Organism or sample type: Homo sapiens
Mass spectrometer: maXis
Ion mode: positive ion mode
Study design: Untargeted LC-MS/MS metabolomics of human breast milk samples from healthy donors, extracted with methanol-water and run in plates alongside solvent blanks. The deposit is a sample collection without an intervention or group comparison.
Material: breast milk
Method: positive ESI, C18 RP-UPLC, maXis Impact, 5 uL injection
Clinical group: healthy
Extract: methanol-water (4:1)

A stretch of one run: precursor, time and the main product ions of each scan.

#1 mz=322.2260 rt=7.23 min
100.9870 4
112.0263 10
112.9925 6
131.0017 25
131.0325 5
149.0082 8
153.0416 4
167.0219 64
168.0227 4
185.0327 7
221.0949 4
223.0488 21
229.2078 4
267.1632 14
277.0881 4
285.1748 24
285.2391 14
286.2409 5
301.1712 5
303.1836 100
304.1852 15
305.1920 6

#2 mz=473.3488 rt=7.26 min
109.0991 14
131.0005 33
149.0194 12
167.0241 38
217.1340 29
223.0472 41
227.0528 9
241.0583 10
243.0869 10
267.1636 19
285.1749 19
286.1817 11
303.1848 100
304.1920 18
321.1952 18
322.2261 58
322.7166 9
351.1653 10
359.2104 75
360.2136 11
377.2172 42
473.3496 51

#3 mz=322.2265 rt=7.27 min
85.1035 7
113.0933 7
113.9896 6
116.9837 16
131.0037 18
132.0078 6
148.9398 8
149.0128 26
167.0208 40
172.9874 7
179.0330 7
189.0222 8
224.0536 8
249.9556 7
267.1625 29
273.1331 8
275.1489 11
285.1725 28
286.1770 7
303.1841 100
304.1836 19
305.1281 7

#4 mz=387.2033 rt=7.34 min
115.9669 9
133.0972 5
149.0098 6
210.0722 9
218.0564 7
221.1581 8
238.1086 6
256.0948 6
264.2631 8
267.1613 15
279.1551 6
285.1733 26
286.1784 6
296.7641 6
301.1281 7
303.1832 100
304.1873 30
321.1903 25
322.2036 8
325.2459 5
326.2267 5
342.1990 5

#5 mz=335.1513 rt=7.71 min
110.9759 8
140.9806 14
153.9892 18
154.9998 9
162.9702 11
165.0047 13
167.0246 9
169.0179 13
170.9930 9
174.9879 11
185.0174 8
186.9993 8
189.0027 13
190.0447 9
209.0237 8
223.0220 9
227.0315 8
241.0492 9
317.1796 100
318.1788 17
329.1161 9
333.1494 23

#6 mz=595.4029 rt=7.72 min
301.2000 4
317.1793 78
318.1808 16
335.1902 100
336.1922 18

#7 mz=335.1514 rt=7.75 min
129.9661 23
140.9844 36
142.9977 46
149.0066 23
150.9726 23
161.0088 25
168.9778 23
170.9976 25
174.9850 24
176.9824 24
178.0240 23
180.9893 24
182.9964 31
185.0083 56
187.0257 37
189.0034 57
189.0510 23
213.0367 27
225.0401 23
241.0519 24
317.1775 100
318.1812 38

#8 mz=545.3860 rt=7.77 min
184.0727 4
207.0526 4
227.0111 4
241.9925 4
275.2383 4
286.1812 4
296.0489 4
312.7213 4
317.1227 5
317.1794 90
318.1833 10
335.1883 100
336.1921 17
353.1963 5
355.2170 4
359.1762 4
359.2324 4
378.1994 4
382.2004 4
410.7768 4
434.2981 4
545.3784 5

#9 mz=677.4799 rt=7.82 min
115.9634 4
120.0889 5
176.9223 3
184.0736 15
222.9822 3
237.0555 4
313.2086 4
323.2117 3
326.0712 3
335.1918 5
338.0256 3
346.1287 3
365.1306 3
408.7964 2
413.2971 3
478.3244 3
551.3345 3
606.5680 3
617.3909 4
656.3187 2
660.4820 2
677.4823 100

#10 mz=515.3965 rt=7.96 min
112.0264 18
131.0021 13
149.0119 14
167.0246 33
223.0486 95
224.0548 8
231.1410 83
239.2426 9
240.1476 13
295.1917 26
313.2050 50
313.2743 21
314.2080 9
331.2157 95
332.2138 23
349.2324 8
350.2579 100
350.7583 27
387.2413 53
388.2430 11
405.2515 42
406.2589 10

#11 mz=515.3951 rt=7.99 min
112.0282 20
131.0043 11
149.0131 22
167.0237 32
171.0127 7
223.0472 81
224.0502 8
231.1419 38
239.2388 8
295.1935 20
313.2035 50
313.2751 17
331.2143 94
332.2195 12
349.2318 20
350.2594 100
350.7608 27
351.2572 24
351.7537 15
387.2443 73
388.2522 9
405.2524 32

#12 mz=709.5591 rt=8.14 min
353.2673 38
354.2652 5
379.2821 100
380.2863 21
381.2919 3

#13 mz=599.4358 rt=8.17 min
319.1936 28
320.1972 8
337.2056 100
338.2072 23
339.2148 5
355.2152 25
356.2233 5

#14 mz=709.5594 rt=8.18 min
174.9907 4
225.0362 3
325.2220 6
335.1518 3
337.1666 10
337.2051 3
339.1600 3
353.2670 46
354.2646 9
379.2818 100
380.2861 24

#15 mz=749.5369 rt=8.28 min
91.0541 2
153.0575 2
158.0154 2
167.9773 2
184.0715 19
185.0738 2
209.1132 2
225.2644 2
262.2474 2
341.3207 2
361.2656 2
392.3096 2
409.0858 2
434.0985 2
434.3246 2
570.5325 2
605.5516 19
606.2783 2
606.5522 8
607.5569 3
713.0481 2
749.5410 100

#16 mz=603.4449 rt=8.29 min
96.0472 6
163.1468 4
177.0066 5
184.0723 4
197.0502 5
204.0375 6
215.2166 4
224.9630 5
226.0545 4
250.1063 4
264.2710 6
301.0124 5
325.2095 13
337.2079 5
353.1067 6
405.3227 4
427.2572 5
476.1523 4
504.1524 4
545.2566 6
603.4468 100

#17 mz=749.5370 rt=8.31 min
109.0977 4
151.0734 2
179.1668 2
184.0764 20
220.0410 2
247.2013 2
249.2674 2
265.2565 4
268.2741 2
302.1168 3
308.2921 4
310.3051 3
317.0867 2
325.2119 2
337.1094 2
424.3114 2
464.1069 2
605.5473 23
606.5524 16
608.5594 4
680.7668 2
749.5390 100

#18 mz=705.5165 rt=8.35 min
135.0832 2
164.0813 1
184.0736 10
205.1060 1
206.1601 1
208.0896 1
211.0494 1
244.0511 1
266.2531 1
292.1232 1
337.2186 1
339.2904 1
365.1030 1
366.1078 1
423.9113 1
426.3242 1
498.8565 1
502.1620 1
513.9826 2
523.6113 1
562.5172 1
705.5132 100

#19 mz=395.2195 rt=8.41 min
116.9844 17
118.9745 10
130.9992 25
145.0173 21
156.9800 10
157.0203 10
158.9946 36
160.9759 15
160.9926 11
170.9975 22
173.0060 20
174.9903 59
176.9867 12
177.0005 16
184.0716 26
189.0046 100
191.0013 14
199.0257 10
203.0220 20
213.0367 10
264.2668 11
367.1964 11

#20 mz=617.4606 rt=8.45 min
124.0427 1
188.9970 1
221.1392 1
232.0934 1
236.2362 1
240.0768 2
241.0353 1
245.1068 1
292.9185 1
369.0042 1
409.6899 1
420.3404 1
446.9164 1
455.9861 1
461.2523 1
473.9907 1
475.9881 1
477.9889 2
488.0367 1
506.7168 1
558.0170 3
617.4600 100

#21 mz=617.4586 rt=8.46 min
115.9665 2
122.9911 2
133.0880 2
165.1007 2
185.8931 2
246.8396 2
268.9318 2
287.9624 1
288.9937 2
292.9294 2
305.0450 1
331.9526 3
337.1060 4
393.9745 3
413.1151 2
428.3185 1
477.9842 3
504.3715 2
540.0094 5
545.4294 1
558.0127 2
617.4608 100

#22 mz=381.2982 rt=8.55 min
131.0017 34
140.9886 18
143.0000 19
149.0126 30
153.0209 29
157.0153 26
161.0076 23
167.0354 27
169.0144 15
170.9975 33
173.0236 18
174.9905 80
176.9856 22
181.0516 22
183.0349 18
185.0117 77
187.0047 32
189.0043 100
191.0006 53
199.0256 58
203.0223 70
217.0345 16

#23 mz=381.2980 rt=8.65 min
140.9884 26
143.0009 26
144.9939 20
145.0165 21
149.0092 22
153.0205 21
156.9838 18
157.0147 34
161.0102 20
167.0356 18
170.9954 53
174.9904 52
176.9856 25
181.0508 28
185.0099 79
186.0137 19
189.0066 100
191.0012 61
195.0636 20
199.0266 40
203.0206 52
381.2949 26

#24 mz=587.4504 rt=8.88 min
117.9559 4
133.9756 6
184.0715 4
195.0372 4
225.0465 5
225.0775 4
246.0173 5
248.1975 4
255.0403 4
296.9001 4
314.0844 4
411.9814 3
418.6956 4
429.2543 4
432.8384 4
506.3418 4
587.4526 100

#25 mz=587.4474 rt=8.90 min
139.1120 4
153.0173 5
195.0452 4
251.0598 4
256.9001 5
279.0011 5
279.9790 4
311.1076 5
338.1108 4
338.2110 5
338.2787 5
349.0344 4
367.1030 4
371.9748 5
388.3666 4
414.7827 5
449.3102 5
449.7274 5
455.0213 5
506.3841 5
587.4520 100

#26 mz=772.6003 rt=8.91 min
121.1133 4
141.0675 3
164.0110 4
176.1311 4
184.0740 100
185.0741 5
265.2605 3
279.2691 3
293.2768 3
343.1331 3
385.2777 18
478.0840 3
489.2385 3
614.6421 4
629.5425 10
631.5595 10
631.6340 3
632.5957 3
727.4620 5
728.4634 4
770.6248 3

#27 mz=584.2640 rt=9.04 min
269.1050 4
271.1473 4
286.1327 26
287.1292 4
299.1410 100
300.1443 20

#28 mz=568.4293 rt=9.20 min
119.0838 19
143.0884 12
145.0996 16
158.1062 17
183.1141 12
186.1431 10
187.1441 12
197.1365 13
199.1443 12
217.1670 9
222.1312 16
225.1587 13
281.2914 13
282.2805 100
283.2820 32
300.3153 14
309.3255 22
310.3111 59
311.3117 24
312.3122 11
323.2296 10
327.3406 20

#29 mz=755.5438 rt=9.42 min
184.0733 100
363.2932 9
367.3178 3
368.3296 4
389.2512 4
447.2919 4
505.3391 4
613.5232 3

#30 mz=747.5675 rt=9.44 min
109.1016 9
117.0900 6
123.1181 10
135.1171 5
149.1303 6
184.0742 61
203.1815 5
247.2391 6
265.2550 14
307.2889 5
339.2846 5
361.2783 13
387.2866 5
389.2514 7
447.2956 7
601.5126 6
602.5234 9
603.5306 57
604.5421 24
605.5491 100
606.5551 35
607.5621 11

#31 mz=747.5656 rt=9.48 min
95.0863 8
97.0995 6
121.1011 8
137.1291 6
184.0732 97
185.0789 7
266.2571 13
267.2702 6
307.2866 9
308.2973 13
310.3124 10
337.2765 7
361.2761 22
362.2787 7
385.2805 6
387.2901 12
602.5255 15
603.5338 58
604.5363 44
605.5495 100
606.5533 42
607.5561 14

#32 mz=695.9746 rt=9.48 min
93.0754 20
129.0860 26
159.1443 32
195.1039 24
203.1712 21
250.2540 38
255.1648 31
262.2497 100
280.2611 38
341.1979 25
367.1205 24
400.2442 24
413.2009 21
417.2395 40
475.2875 31
518.4909 27
526.3748 22
533.3323 57
551.3221 22
675.4589 24

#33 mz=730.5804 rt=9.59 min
184.0743 100
185.0804 4
294.3178 5
337.2711 6
339.2911 12
364.2651 5
367.3230 8
392.3010 3
591.5430 4
704.9831 5
727.4766 19
727.9693 18
728.4719 14
728.9809 4

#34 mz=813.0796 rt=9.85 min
157.1214 9
175.1318 19
184.0728 100
234.1765 6
291.2191 9
387.2413 4
389.2570 10
442.3387 6
447.2985 4
505.3410 11
505.3703 12
533.0240 5
534.8626 4
562.3552 5
562.3953 5
563.3763 17
621.4163 5
644.4738 5
679.4600 12
711.4337 4
737.5165 10
810.6050 5

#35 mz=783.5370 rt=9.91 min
115.0794 4
117.0909 4
157.1229 4
175.1333 3
184.0727 100
185.0751 3
233.1765 4
359.2117 4
417.2453 5
475.2935 6
533.3284 4
591.3660 8
649.4167 6

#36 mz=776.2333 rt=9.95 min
167.0563 27
223.0625 43
225.0415 21
268.9843 16
281.0523 15
285.0126 42
286.0067 15
297.0841 27
299.0640 79
300.0637 22
301.0584 25
341.0206 14
355.0727 100
356.0696 29
357.0752 23
359.0289 38
360.0247 23
361.0192 13
371.0998 35
429.0969 26
430.0919 14
431.0927 14

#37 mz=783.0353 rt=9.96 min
175.1366 10
184.0740 100
200.1196 4
203.1285 5
206.1491 3
226.0657 3
261.1693 6
309.1416 3
357.0787 5
361.0382 4
417.2465 9
475.2917 10
533.3334 5
534.3409 3
591.3743 6
642.4548 3
649.4146 3
707.4498 6
708.4468 4
763.4729 4
765.5035 5
781.1769 4

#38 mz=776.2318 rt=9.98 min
167.0519 10
223.0644 38
225.0437 15
239.0986 9
267.0021 8
281.0518 14
285.0103 25
299.0623 58
300.0619 20
301.0570 9
303.0142 8
355.0675 100
356.0722 37
357.0637 10
359.0266 46
361.0285 10
371.1032 28
372.1028 10
373.0837 9
374.0765 10
429.0882 27
430.0872 14

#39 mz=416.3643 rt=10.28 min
122.0730 4
123.0804 9
150.0669 16
151.0752 100
152.0807 16
177.0912 7
191.1059 32
416.3663 18

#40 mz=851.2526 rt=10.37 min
223.0667 25
225.0616 9
281.0525 15
285.0103 19
297.0778 9
299.0618 37
300.0655 12
341.0182 10
355.0706 100
356.0733 31
357.0645 26
359.0293 11
360.0309 14
371.1019 25
372.0957 8
373.0981 15
415.0389 7
429.0901 31
430.0956 10
431.0927 10
445.1232 11
446.1224 8

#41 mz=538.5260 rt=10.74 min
209.2128 4
236.2377 9
252.2650 20
254.2528 9
264.2689 100
265.2702 16
266.2758 5
282.2784 32
283.2762 9
458.9356 5
535.3218 5
536.3158 5
